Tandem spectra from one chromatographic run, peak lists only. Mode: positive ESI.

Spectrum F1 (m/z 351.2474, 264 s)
105.0319; 32
113.0160; 38
156.1014; 32
169.1211; 32
195.1078; 35
239.0742; 41
244.1707; 45
277.0884; 39
282.0853; 32
288.0912; 36
299.2051; 38
349.1570; 49
349.1952; 100
349.2926; 36

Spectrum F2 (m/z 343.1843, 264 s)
86.1116; 6
105.0338; 50
163.0749; 100
164.0794; 10
187.0915; 6
211.1293; 21
213.0667; 7
228.1240; 7
251.1830; 8
261.1818; 7
289.1722; 7
289.2161; 8
306.1963; 7
311.2165; 8

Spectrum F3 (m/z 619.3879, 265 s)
124.0803; 44
133.0840; 92
146.0909; 28
177.1128; 84
199.1256; 38
203.0523; 44
221.1364; 28
255.2310; 47
256.2333; 25
347.0943; 27
351.2162; 31
366.1295; 32
457.2744; 100
617.3311; 27

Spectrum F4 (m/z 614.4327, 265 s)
131.0873; 5
133.0857; 6
163.0583; 21
193.0358; 4
219.2167; 4
237.2210; 16
255.2310; 100
256.2335; 12
273.2403; 15
274.2458; 4
278.1783; 4
293.1765; 5
325.1143; 8
435.2937; 4

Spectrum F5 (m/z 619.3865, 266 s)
133.0856; 100
177.1118; 71
191.1014; 52
203.0583; 73
210.1137; 57
219.1404; 52
256.2334; 75
337.1035; 61
365.1029; 68
393.1607; 54
459.2485; 95
547.3278; 52
583.3781; 52
617.3809; 55

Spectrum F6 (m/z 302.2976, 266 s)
95.0882; 5
113.0588; 8
123.0663; 8
151.1505; 7
184.2106; 6
236.2362; 22
237.2433; 7
248.2455; 8
264.2274; 9
265.7419; 6
266.2478; 100
267.2501; 23
268.2573; 7
284.2566; 13

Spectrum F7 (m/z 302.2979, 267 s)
121.1037; 4
126.0900; 9
183.1731; 7
221.1463; 4
234.2157; 4
236.2359; 32
237.2375; 6
248.2392; 4
249.2239; 6
254.2440; 6
264.2279; 5
266.2473; 100
267.2481; 28
284.2593; 12

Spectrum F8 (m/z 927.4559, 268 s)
135.0262; 14
243.0513; 67
255.2303; 13
349.0434; 38
457.0770; 17
475.0705; 100
476.0725; 26
493.0821; 32
494.0853; 17
619.1242; 15
655.1307; 14
923.0067; 56
924.0180; 36
925.0093; 14

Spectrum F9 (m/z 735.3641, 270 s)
131.0680; 59
133.0875; 86
177.1075; 75
221.1347; 100
229.0846; 50
239.0865; 50
294.1433; 52
376.7072; 52
453.9247; 61
458.1708; 54
458.2985; 54
602.6516; 50
607.4201; 55
715.3359; 54

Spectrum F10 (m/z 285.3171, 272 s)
107.0782; 22
111.0817; 28
122.0989; 25
151.0771; 25
179.1055; 25
184.1053; 22
191.0876; 25
198.0348; 22
209.1522; 22
211.1323; 23
231.1718; 22
240.2307; 100
241.2340; 32
283.1148; 23

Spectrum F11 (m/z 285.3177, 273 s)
97.0692; 17
99.0439; 15
117.0709; 15
169.0176; 16
205.1543; 16
207.1384; 15
225.1412; 15
240.2316; 100
241.2359; 15
249.1846; 22
265.1717; 17
265.2494; 17
269.1006; 17
270.1160; 15

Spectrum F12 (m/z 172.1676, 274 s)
88.0132; 23
93.0680; 24
109.0993; 25
114.0895; 53
119.0879; 27
122.0857; 30
128.1076; 100
129.1087; 35
130.0071; 28
142.1214; 34
151.0772; 25
155.1068; 47
156.1395; 24
157.1415; 24

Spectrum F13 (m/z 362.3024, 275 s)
105.0327; 35
106.0369; 10
110.0692; 9
155.1064; 7
156.1114; 6
163.0751; 100
164.0752; 16
193.0801; 7
278.1286; 7
301.1639; 8
325.1990; 10
326.2271; 7
343.1523; 11
344.1529; 8

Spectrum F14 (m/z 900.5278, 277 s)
111.0455; 22
155.0696; 100
156.0737; 21
173.0805; 28
217.1066; 29
261.1320; 16
389.1806; 14
433.2046; 28
434.2111; 14
649.2996; 21
777.3508; 15
865.4025; 23
866.4137; 12
883.4098; 16

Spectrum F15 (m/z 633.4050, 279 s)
124.0824; 60
133.0854; 100
146.0938; 57
155.0937; 42
168.1056; 73
175.0995; 26
177.1117; 64
188.1040; 33
190.1183; 35
199.1241; 60
212.1351; 36
221.1354; 38
243.1483; 32
245.0649; 27

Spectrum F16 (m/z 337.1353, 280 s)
92.0579; 10
201.1246; 10
247.1280; 12
253.1057; 13
257.9718; 11
269.0680; 10
273.1768; 10
285.1842; 15
298.8474; 10
301.1306; 10
309.1013; 12
314.6633; 13
335.1828; 51
335.2191; 100

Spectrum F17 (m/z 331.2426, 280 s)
97.1020; 6
105.0333; 16
125.0950; 40
149.0594; 100
150.0640; 8
155.1070; 8
171.1010; 81
189.1131; 46
279.1942; 19
280.1931; 9
295.1893; 7
295.2245; 6
298.2084; 6
313.2057; 8

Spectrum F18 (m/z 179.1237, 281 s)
85.0649; 21
91.0553; 19
105.0354; 31
116.0053; 17
117.0688; 16
123.0435; 100
124.0488; 26
145.0986; 15
161.0957; 79
162.0965; 17
169.0383; 16
173.0451; 16
177.0889; 30
177.1323; 17

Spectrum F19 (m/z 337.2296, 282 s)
117.0725; 27
188.0735; 24
224.0864; 24
225.1128; 24
248.0572; 24
275.1522; 29
276.2119; 25
277.0982; 27
291.1466; 24
295.1296; 24
303.1975; 29
317.2893; 58
335.1800; 25
335.2173; 100

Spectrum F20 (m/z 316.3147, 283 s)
105.0340; 9
149.0598; 36
150.0636; 7
151.0684; 4
197.1894; 4
250.2515; 13
262.2509; 5
263.2325; 6
278.2465; 6
280.2628; 100
281.2663; 23
282.2681; 4
298.2724; 12
299.2727; 5

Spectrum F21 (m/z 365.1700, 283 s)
107.0864; 74
121.1100; 63
133.0995; 74
137.9859; 61
179.0869; 58
183.0654; 58
207.0068; 76
227.1745; 71
243.0960; 100
251.0852; 61
251.1199; 63
252.0849; 68
329.2037; 84
331.1905; 74

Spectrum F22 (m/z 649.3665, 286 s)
111.0447; 46
113.0585; 30
117.0891; 15
155.0701; 100
156.0766; 17
173.0849; 16
177.1132; 21
217.1047; 42
221.1349; 20
301.8487; 19
337.1028; 82
371.2393; 17
561.2476; 15
605.2794; 25

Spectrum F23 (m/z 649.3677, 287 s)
101.0598; 12
111.0451; 22
113.0593; 12
127.0725; 15
133.0875; 17
147.0763; 15
155.0693; 100
156.0730; 11
173.0791; 18
177.1111; 20
217.1055; 17
337.1036; 79
338.1090; 22
605.2685; 16

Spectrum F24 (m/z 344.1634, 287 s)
105.0333; 30
155.0685; 20
159.0678; 7
163.0746; 100
164.0789; 11
197.0119; 7
240.2301; 22
251.0803; 16
254.2451; 9
287.1266; 7
309.2047; 14
311.2162; 9
313.1554; 7
334.1662; 8

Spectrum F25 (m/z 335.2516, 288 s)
91.0515; 55
149.0610; 95
150.0684; 83
154.1376; 57
155.0820; 69
203.1770; 55
209.1148; 86
219.1406; 57
296.1895; 55
299.1740; 62
304.1434; 62
315.2067; 55
333.1659; 52
333.2036; 100

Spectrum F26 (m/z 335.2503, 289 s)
105.0336; 33
107.0885; 31
149.0618; 47
150.0647; 51
151.0307; 36
151.0698; 39
161.0917; 36
186.1561; 34
196.1005; 39
245.1130; 46
279.2284; 40
317.2162; 44
319.6988; 33
333.2030; 100

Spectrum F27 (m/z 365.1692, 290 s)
105.0652; 49
110.0704; 72
163.1093; 43
163.9688; 36
171.1206; 38
243.1034; 46
266.2186; 36
285.1827; 44
286.9718; 46
336.7066; 36
348.2653; 36
363.1747; 41
363.2130; 100
363.2493; 64

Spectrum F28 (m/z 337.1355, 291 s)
133.0972; 25
149.1332; 25
167.0254; 27
168.0961; 25
175.1100; 25
186.0855; 29
189.0865; 25
237.1504; 40
241.0458; 27
267.1115; 26
301.2135; 31
317.6685; 28
319.1764; 29
335.2217; 100

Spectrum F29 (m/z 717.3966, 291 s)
117.0913; 75
133.0839; 72
155.0691; 62
177.1082; 49
261.1335; 53
291.1501; 57
337.1079; 100
338.1200; 51
356.1823; 62
387.7390; 51
433.2081; 60
457.0139; 55
689.2982; 49
715.3934; 89

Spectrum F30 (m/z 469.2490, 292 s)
111.0880; 48
113.0582; 40
149.0943; 39
164.0985; 45
168.1063; 40
233.0754; 39
261.1080; 100
277.2255; 44
309.1816; 50
319.0981; 44
334.1755; 42
349.1682; 65
350.2779; 40
409.1811; 47

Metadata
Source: Homo sapiens
MS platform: maXis
Sample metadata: material: skin swab
Dataset: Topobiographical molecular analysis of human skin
